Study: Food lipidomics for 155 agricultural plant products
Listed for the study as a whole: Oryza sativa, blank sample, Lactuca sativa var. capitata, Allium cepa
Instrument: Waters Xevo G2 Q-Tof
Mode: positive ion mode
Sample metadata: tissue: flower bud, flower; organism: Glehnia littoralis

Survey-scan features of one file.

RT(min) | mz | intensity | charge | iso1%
4.93 | 622.542 | 1.8e3 | 1 | 55
4.93 | 694.539 | 5.3e2 | - | -
4.93 | 745.546 | 5.0e2 | - | -
4.93 | 755.522 | 3.9e2 | - | -
4.93 | 704.519 | 3.4e2 | - | -
4.96 | 838.623 | 1.0e3 | - | -
4.96 | 128.108 | 4.0e2 | - | -
4.99 | 391.280 | 1.1e3 | - | -
4.99 | 171.151 | 5.6e2 | - | -
5.03 | 816.573 | 6.1e2 | - | -
5.03 | 892.515 | 5.1e2 | - | -
5.03 | 694.506 | 3.5e2 | - | -
5.03 | 732.566 | 2.8e2 | - | -
5.06 | 188.956 | 9.5e2 | - | -
5.06 | 811.582 | 6.9e2 | - | -
5.06 | 888.567 | 5.9e2 | - | -
5.06 | 742.532 | 5.4e2 | - | -
5.10 | 673.488 | 1.1e3 | - | -
5.10 | 798.589 | 1.0e3 | - | -
5.10 | 756.549 | 9.3e2 | - | -
5.10 | 803.640 | 7.8e2 | - | -
5.10 | 311.262 | 6.3e2 | - | -
5.10 | 688.484 | 5.4e2 | - | -
5.10 | 445.363 | 4.6e2 | - | -
5.10 | 199.168 | 3.2e2 | - | -
5.13 | 826.621 | 6.3e2 | - | -
5.13 | 744.568 | 4.2e2 | - | -
5.17 | 708.597 | 5.4e2 | - | -
5.17 | 693.598 | 4.0e2 | - | -
5.17 | 139.123 | 2.6e2 | - | -
5.20 | 1260.031 | 1.5e3 | 1 | 90
5.20 | 725.421 | 1.3e3 | 1 | 29
5.20 | 701.510 | 5.8e2 | - | -
5.23 | 907.521 | 1.1e3 | - | -
5.23 | 207.160 | 9.1e2 | - | -
5.23 | 720.546 | 7.9e2 | - | -
5.23 | 698.489 | 4.0e2 | - | -
5.23 | 763.584 | 3.0e2 | - | -
5.27 | 908.521 | 1.8e3 | - | -
5.27 | 859.596 | 8.9e2 | - | -
5.27 | 604.529 | 6.8e2 | - | -
5.27 | 744.541 | 5.9e2 | - | -
5.27 | 570.450 | 3.4e2 | - | -
5.31 | 429.371 | 1.4e3 | - | -
5.31 | 866.658 | 1.1e3 | - | -
5.31 | 745.556 | 6.9e2 | - | -
5.31 | 588.545 | 6.2e2 | - | -
5.31 | 852.679 | 3.9e2 | - | -
5.31 | 801.647 | 3.2e2 | - | -
5.31 | 773.595 | 2.8e2 | - | -
5.34 | 552.428 | 1.6e3 | - | -
5.34 | 170.127 | 7.9e2 | - | -
5.34 | 748.606 | 7.2e2 | - | -
5.34 | 841.662 | 3.6e2 | - | -
5.36 | 589.520 | 1.7e3 | - | -
5.36 | 391.285 | 1.4e3 | 1 | 31
5.36 | 974.733 | 8.4e2 | - | -
5.36 | 301.213 | 3.7e2 | - | -
5.38 | 551.504 | 1.2e3 | - | -
5.38 | 695.459 | 3.9e2 | - | -
5.38 | 686.599 | 3.2e2 | - | -
5.40 | 682.596 | 1.4e3 | - | -
5.40 | 683.596 | 1.0e3 | - | -
5.40 | 830.699 | 9.0e2 | - | -
5.40 | 552.507 | 7.4e2 | - | -
5.40 | 688.477 | 5.7e2 | - | -
5.40 | 1208.084 | 5.4e2 | - | -
5.40 | 1208.826 | 4.4e2 | - | -
5.40 | 674.481 | 4.4e2 | - | -
5.40 | 801.666 | 3.5e2 | - | -
5.43 | 750.621 | 1.3e3 | - | -
5.43 | 203.034 | 4.5e2 | - | -
5.43 | 129.104 | 3.8e2 | - | -
5.43 | 747.627 | 3.5e2 | - | -
5.43 | 675.500 | 3.4e2 | - | -
5.43 | 764.613 | 3.3e2 | - | -
5.45 | 535.431 | 1.4e3 | - | -
5.45 | 545.495 | 1.1e3 | - | -
5.45 | 1024.731 | 5.1e2 | - | -
5.45 | 780.568 | 5.0e2 | - | -
5.45 | 125.108 | 3.7e2 | - | -
5.50 | 1019.779 | 1.6e3 | - | -
5.50 | 1238.054 | 1.6e3 | - | -
5.50 | 599.510 | 7.1e2 | - | -
5.50 | 952.580 | 4.3e2 | - | -
5.53 | 803.619 | 1.1e3 | - | -
5.53 | 815.644 | 9.6e2 | - | -
5.53 | 768.642 | 5.9e2 | - | -
5.53 | 111.094 | 5.0e2 | - | -
5.53 | 688.490 | 4.5e2 | - | -
5.56 | 930.768 | 1.9e3 | 1 | 57
5.56 | 872.546 | 1.4e3 | - | -
5.56 | 1516.083 | 6.7e2 | - | -
5.56 | 726.616 | 4.9e2 | - | -
5.56 | 719.479 | 3.2e2 | - | -
5.60 | 755.671 | 6.1e2 | - | -
5.63 | 638.408 | 1.2e3 | - | -
5.63 | 858.630 | 7.4e2 | - | -
5.63 | 693.537 | 4.1e2 | - | -
5.63 | 661.504 | 3.3e2 | - | -
5.67 | 709.608 | 1.7e3 | - | -
5.67 | 606.533 | 7.2e2 | - | -
5.67 | 768.666 | 5.1e2 | - | -
5.67 | 183.148 | 4.9e2 | - | -
5.67 | 769.679 | 3.2e2 | - | -
5.71 | 980.769 | 7.8e2 | - | -
5.71 | 169.134 | 7.3e2 | - | -
5.71 | 629.547 | 5.6e2 | - | -
5.71 | 697.453 | 3.0e2 | - | -
5.74 | 190.958 | 8.5e2 | - | -
5.74 | 188.961 | 6.8e2 | - | -
5.74 | 868.665 | 4.8e2 | - | -
5.74 | 828.602 | 4.0e2 | - | -
5.74 | 427.387 | 3.5e2 | - | -
5.77 | 996.786 | 1.2e3 | - | -
5.77 | 170.128 | 9.9e2 | - | -
5.77 | 601.515 | 6.6e2 | - | -
5.77 | 688.500 | 5.2e2 | - | -
5.77 | 780.541 | 5.1e2 | - | -
5.78 | 771.646 | 1.5e3 | 1 | 56
5.78 | 888.569 | 1.2e3 | 1 | 32
5.78 | 930.759 | 1.1e3 | - | -
5.78 | 847.643 | 6.8e2 | - | -
5.78 | 886.658 | 6.0e2 | - | -
5.78 | 894.692 | 5.0e2 | - | -
5.78 | 1047.785 | 4.2e2 | - | -
5.78 | 279.163 | 3.6e2 | - | -
5.78 | 129.102 | 3.6e2 | - | -
5.78 | 827.633 | 3.5e2 | - | -
5.78 | 945.742 | 3.2e2 | - | -
5.79 | 149.024 | 9.9e2 | - | -
5.79 | 171.151 | 8.4e2 | - | -
5.79 | 785.590 | 8.2e2 | - | -
5.79 | 597.554 | 4.2e2 | - | -
5.79 | 947.804 | 4.0e2 | - | -
5.81 | 826.620 | 1.2e3 | - | -
5.81 | 978.734 | 8.0e2 | - | -
5.81 | 789.614 | 6.5e2 | - | -
5.81 | 577.519 | 5.7e2 | - | -
5.81 | 279.159 | 5.6e2 | - | -
5.81 | 199.170 | 3.8e2 | - | -
5.83 | 188.956 | 1.0e3 | - | -
5.83 | 654.573 | 9.3e2 | - | -
5.83 | 505.468 | 8.3e2 | - | -
5.83 | 114.092 | 3.8e2 | - | -
5.83 | 203.035 | 3.5e2 | - | -
5.85 | 1052.760 | 9.6e2 | - | -
5.85 | 887.580 | 9.4e2 | - | -
5.85 | 844.601 | 7.0e2 | - | -
5.85 | 698.484 | 6.6e2 | - | -
5.85 | 720.556 | 5.3e2 | - | -
5.85 | 1022.787 | 5.0e2 | 1 | 62
5.85 | 925.723 | 2.6e2 | - | -
5.87 | 783.578 | 1.4e3 | - | -
5.87 | 802.638 | 1.3e3 | - | -
5.87 | 974.828 | 1.1e3 | - | -
5.87 | 576.508 | 7.6e2 | - | -
5.87 | 761.571 | 7.1e2 | - | -
5.90 | 746.586 | 3.8e2 | - | -
5.94 | 717.528 | 1.6e3 | - | -
5.94 | 425.289 | 1.4e3 | - | -
5.94 | 955.755 | 8.6e2 | 1 | 39
5.94 | 839.663 | 8.3e2 | - | -
5.94 | 688.622 | 8.1e2 | - | -
5.94 | 801.648 | 6.8e2 | - | -
5.94 | 340.295 | 5.6e2 | - | -
5.94 | 762.600 | 4.9e2 | - | -
5.94 | 551.428 | 4.4e2 | - | -
5.94 | 761.611 | 3.8e2 | - | -
5.96 | 509.438 | 1.3e3 | - | -
5.96 | 770.643 | 1.1e3 | - | -
5.96 | 840.680 | 8.0e2 | - | -
5.96 | 868.672 | 7.2e2 | 1 | 84
5.96 | 577.516 | 5.7e2 | - | -
5.96 | 840.637 | 5.6e2 | - | -
5.96 | 998.804 | 5.1e2 | - | -
5.98 | 669.623 | 9.4e2 | - | -
5.98 | 190.961 | 8.6e2 | - | -
5.98 | 702.501 | 5.0e2 | - | -
5.98 | 151.126 | 4.3e2 | - | -
5.98 | 338.341 | 3.8e2 | - | -
6.01 | 782.652 | 1.7e3 | 1 | 75
6.01 | 717.521 | 1.5e3 | - | -
6.01 | 953.739 | 1.3e3 | 1 | 87
6.01 | 612.555 | 5.3e2 | - | -
6.01 | 904.747 | 5.3e2 | 1 | 64
6.01 | 920.754 | 4.8e2 | - | -
6.01 | 763.589 | 4.7e2 | - | -
6.01 | 427.381 | 4.7e2 | - | -
6.01 | 1030.814 | 4.0e2 | - | -
6.01 | 125.110 | 2.6e2 | - | -
6.03 | 804.664 | 1.7e3 | - | -
6.03 | 836.697 | 5.7e2 | - | -
6.03 | 199.171 | 4.4e2 | - | -
6.03 | 1530.171 | 4.3e2 | - | -
6.03 | 915.729 | 3.2e2 | - | -
6.03 | 602.520 | 3.1e2 | - | -
6.03 | 920.738 | 3.1e2 | - | -
6.06 | 930.775 | 1.7e3 | - | -
6.06 | 701.520 | 6.8e2 | - | -
6.06 | 722.608 | 5.8e2 | - | -
6.06 | 599.505 | 5.3e2 | - | -
6.06 | 699.520 | 4.6e2 | - | -
6.06 | 756.551 | 3.3e2 | - | -
6.09 | 931.773 | 1.7e3 | - | -
6.09 | 784.593 | 1.7e3 | - | -
6.09 | 926.731 | 1.6e3 | - | -
6.09 | 786.600 | 1.6e3 | - | -
6.09 | 692.534 | 1.1e3 | - | -
6.09 | 946.755 | 1.1e3 | 1 | 58
6.09 | 946.794 | 6.3e2 | - | -
6.09 | 1029.802 | 6.0e2 | - | -
6.09 | 577.500 | 5.2e2 | - | -
6.09 | 766.626 | 5.1e2 | - | -
6.09 | 1024.830 | 4.8e2 | - | -
6.09 | 576.507 | 4.5e2 | - | -
6.09 | 392.285 | 4.3e2 | - | -
6.09 | 968.748 | 4.1e2 | - | -
6.09 | 814.614 | 3.9e2 | - | -
6.09 | 125.107 | 3.6e2 | - | -
6.12 | 1006.785 | 1.8e3 | 1 | 76
6.12 | 926.744 | 1.6e3 | - | -
6.12 | 846.704 | 1.2e3 | - | -
6.12 | 875.572 | 7.0e2 | - | -
6.12 | 897.708 | 4.5e2 | - | -
6.12 | 690.624 | 4.5e2 | - | -
6.12 | 949.811 | 3.3e2 | - | -
6.15 | 761.590 | 1.0e3 | - | -
6.15 | 874.748 | 7.6e2 | - | -
6.15 | 601.523 | 6.6e2 | - | -
6.18 | 1028.791 | 1.3e3 | - | -
6.18 | 797.656 | 1.2e3 | - | -
6.18 | 761.576 | 9.3e2 | - | -
6.18 | 1029.766 | 8.0e2 | - | -
6.18 | 569.433 | 6.8e2 | - | -
6.18 | 673.475 | 5.9e2 | - | -
6.18 | 884.742 | 3.4e2 | - | -
6.21 | 782.640 | 1.8e3 | - | -
6.21 | 848.717 | 1.3e3 | - | -
6.21 | 188.960 | 7.1e2 | - | -
6.21 | 836.736 | 4.8e2 | - | -
6.23 | 976.838 | 9.1e2 | - | -
6.23 | 1007.764 | 7.1e2 | - | -
6.23 | 744.554 | 5.4e2 | - | -
6.23 | 886.711 | 4.5e2 | - | -
6.23 | 900.746 | 3.7e2 | - | -
6.24 | 553.446 | 1.6e3 | - | -
6.24 | 691.505 | 1.4e3 | - | -
6.24 | 427.306 | 6.0e2 | - | -
6.24 | 139.124 | 3.5e2 | - | -
6.24 | 128.107 | 2.6e2 | - | -
6.26 | 882.698 | 6.7e2 | - | -
6.26 | 149.935 | 4.5e2 | - | -
6.26 | 984.794 | 2.6e2 | - | -
6.28 | 863.682 | 1.4e3 | - | -
6.28 | 873.711 | 8.1e2 | - | -
6.28 | 887.728 | 4.4e2 | - | -
6.29 | 845.689 | 1.3e3 | - | -
6.29 | 620.578 | 1.3e3 | - | -
6.29 | 784.579 | 1.2e3 | - | -
6.29 | 864.669 | 1.0e3 | - | -
6.29 | 981.766 | 9.7e2 | - | -
6.29 | 828.663 | 6.3e2 | - | -
6.29 | 906.767 | 5.2e2 | - | -
6.29 | 874.616 | 4.8e2 | - | -
6.29 | 945.779 | 3.4e2 | - | -
6.29 | 979.758 | 3.1e2 | - | -
6.29 | 908.732 | 3.0e2 | - | -
6.31 | 1031.791 | 1.1e3 | 1 | 56
6.31 | 554.439 | 8.8e2 | 1 | 35
6.31 | 128.109 | 3.0e2 | - | -
6.31 | 954.751 | 2.9e2 | - | -
6.31 | 745.586 | 2.9e2 | - | -
6.31 | 701.507 | 2.6e2 | - | -
6.32 | 1030.801 | 1.4e3 | - | -
6.32 | 982.775 | 1.4e3 | 1 | 53
6.32 | 575.496 | 1.3e3 | 1 | 42
6.32 | 831.663 | 8.4e2 | - | -
6.32 | 680.610 | 7.6e2 | - | -
6.32 | 147.924 | 4.1e2 | - | -
6.32 | 279.154 | 3.6e2 | - | -
6.32 | 814.655 | 2.5e2 | - | -
6.34 | 190.957 | 7.8e2 | - | -
6.34 | 831.650 | 7.3e2 | - | -
6.34 | 943.772 | 6.2e2 | - | -
6.34 | 719.510 | 6.0e2 | - | -
6.34 | 893.538 | 5.2e2 | - | -
6.34 | 723.505 | 4.5e2 | - | -
6.34 | 392.291 | 4.3e2 | - | -
6.34 | 829.632 | 4.2e2 | - | -
6.34 | 904.742 | 4.2e2 | - | -
6.34 | 719.459 | 3.2e2 | - | -
6.35 | 934.718 | 8.3e2 | - | -
6.35 | 903.771 | 5.1e2 | - | -
6.35 | 155.118 | 3.7e2 | - | -
6.37 | 713.682 | 1.9e3 | - | -
6.37 | 830.658 | 1.4e3 | - | -
6.37 | 886.750 | 1.0e3 | - | -
6.37 | 1004.782 | 7.9e2 | - | -
6.37 | 1031.810 | 7.9e2 | - | -
6.37 | 783.588 | 7.1e2 | - | -
6.37 | 957.783 | 6.3e2 | - | -
6.37 | 552.439 | 5.8e2 | - | -
6.37 | 217.052 | 3.6e2 | - | -
6.38 | 748.611 | 1.7e3 | - | -
6.38 | 782.637 | 1.2e3 | 1 | 73
6.39 | 946.766 | 1.1e3 | - | -
6.39 | 873.509 | 8.1e2 | - | -
6.39 | 648.603 | 7.3e2 | - | -
6.39 | 739.478 | 5.4e2 | - | -
6.40 | 873.701 | 1.1e3 | - | -
6.40 | 902.749 | 9.7e2 | - | -
6.40 | 783.571 | 8.1e2 | - | -
6.40 | 697.472 | 6.2e2 | - | -
6.40 | 748.589 | 6.2e2 | - | -
6.40 | 721.473 | 4.6e2 | - | -
6.40 | 1044.857 | 4.5e2 | - | -
6.40 | 946.787 | 4.2e2 | - | -
6.40 | 766.629 | 3.4e2 | - | -
6.40 | 649.549 | 3.2e2 | - | -
6.41 | 1056.809 | 1.7e3 | - | -
6.41 | 887.741 | 1.7e3 | - | -
6.41 | 170.130 | 1.1e3 | - | -
6.41 | 953.795 | 7.6e2 | - | -
6.41 | 908.763 | 5.9e2 | - | -
6.41 | 1005.781 | 4.1e2 | - | -
6.41 | 427.384 | 3.5e2 | - | -
6.41 | 789.608 | 3.4e2 | - | -
6.41 | 1009.795 | 3.4e2 | - | -
6.41 | 772.569 | 3.0e2 | - | -
6.41 | 784.595 | 1.2e3 | - | -
6.41 | 697.483 | 9.4e2 | - | -
6.41 | 715.497 | 8.6e2 | - | -
6.41 | 1058.819 | 5.7e2 | - | -
6.41 | 874.736 | 5.2e2 | - | -
6.41 | 976.824 | 4.7e2 | - | -
6.41 | 894.544 | 3.3e2 | - | -
6.41 | 199.175 | 3.1e2 | - | -
6.42 | 832.241 | 1.1e3 | 1 | 61
6.42 | 954.808 | 8.6e2 | - | -
6.42 | 784.569 | 8.0e2 | - | -
6.42 | 901.754 | 6.6e2 | - | -
6.42 | 798.636 | 5.7e2 | - | -
6.42 | 1029.760 | 3.8e2 | - | -
6.42 | 528.468 | 3.2e2 | - | -
6.42 | 1224.860 | 1.3e3 | - | -
6.42 | 1024.789 | 1.3e3 | 1 | 70
6.42 | 791.611 | 9.8e2 | - | -
6.42 | 916.772 | 9.6e2 | - | -
6.42 | 111.092 | 7.9e2 | - | -
6.42 | 927.710 | 6.6e2 | - | -
6.42 | 958.807 | 5.3e2 | - | -
6.42 | 1028.837 | 4.1e2 | - | -
6.42 | 890.777 | 3.9e2 | - | -
6.42 | 766.619 | 3.8e2 | - | -
6.42 | 975.793 | 3.7e2 | - | -
6.42 | 770.640 | 3.6e2 | - | -
6.42 | 450.360 | 2.6e2 | - | -
6.42 | 926.770 | 2.6e2 | - | -
6.42 | 149.932 | 1.3e3 | - | -
6.42 | 719.549 | 9.9e2 | - | -
6.42 | 696.683 | 8.4e2 | - | -
6.42 | 974.809 | 7.6e2 | - | -
6.42 | 956.824 | 6.9e2 | - | -
6.42 | 695.454 | 5.8e2 | - | -
6.42 | 945.757 | 5.8e2 | - | -
6.42 | 833.219 | 5.5e2 | - | -
6.42 | 753.729 | 3.6e2 | - | -
6.43 | 773.591 | 1.6e3 | - | -
6.43 | 888.775 | 9.1e2 | - | -
6.43 | 989.803 | 5.8e2 | - | -
6.43 | 129.104 | 5.4e2 | - | -
6.43 | 940.792 | 5.2e2 | - | -
6.43 | 1008.806 | 4.9e2 | - | -
6.43 | 785.570 | 4.7e2 | - | -
6.43 | 960.813 | 2.7e2 | - | -
6.43 | 724.676 | 8.6e2 | 1 | 36
6.43 | 956.784 | 6.3e2 | - | -
6.43 | 927.734 | 5.9e2 | - | -
6.43 | 942.800 | 4.1e2 | - | -
6.43 | 1005.797 | 4.1e2 | 1 | 65
6.43 | 826.695 | 3.0e2 | - | -
6.44 | 955.797 | 1.5e3 | - | -
6.44 | 954.787 | 1.3e3 | - | -
6.44 | 773.602 | 1.3e3 | - | -
6.44 | 783.556 | 1.2e3 | - | -
6.44 | 877.732 | 1.1e3 | - | -
6.44 | 755.361 | 8.4e2 | - | -
6.44 | 761.566 | 5.4e2 | - | -
6.44 | 1463.988 | 5.1e2 | - | -
6.44 | 167.037 | 4.1e2 | - | -
6.44 | 942.777 | 4.0e2 | - | -
6.44 | 879.715 | 3.5e2 | - | -
6.44 | 749.616 | 1.4e3 | - | -
6.44 | 858.674 | 1.3e3 | - | -
6.44 | 953.776 | 1.2e3 | - | -
6.44 | 147.933 | 9.8e2 | - | -
6.44 | 1031.818 | 6.3e2 | - | -
6.44 | 1226.836 | 4.8e2 | - | -
6.44 | 830.653 | 4.2e2 | - | -
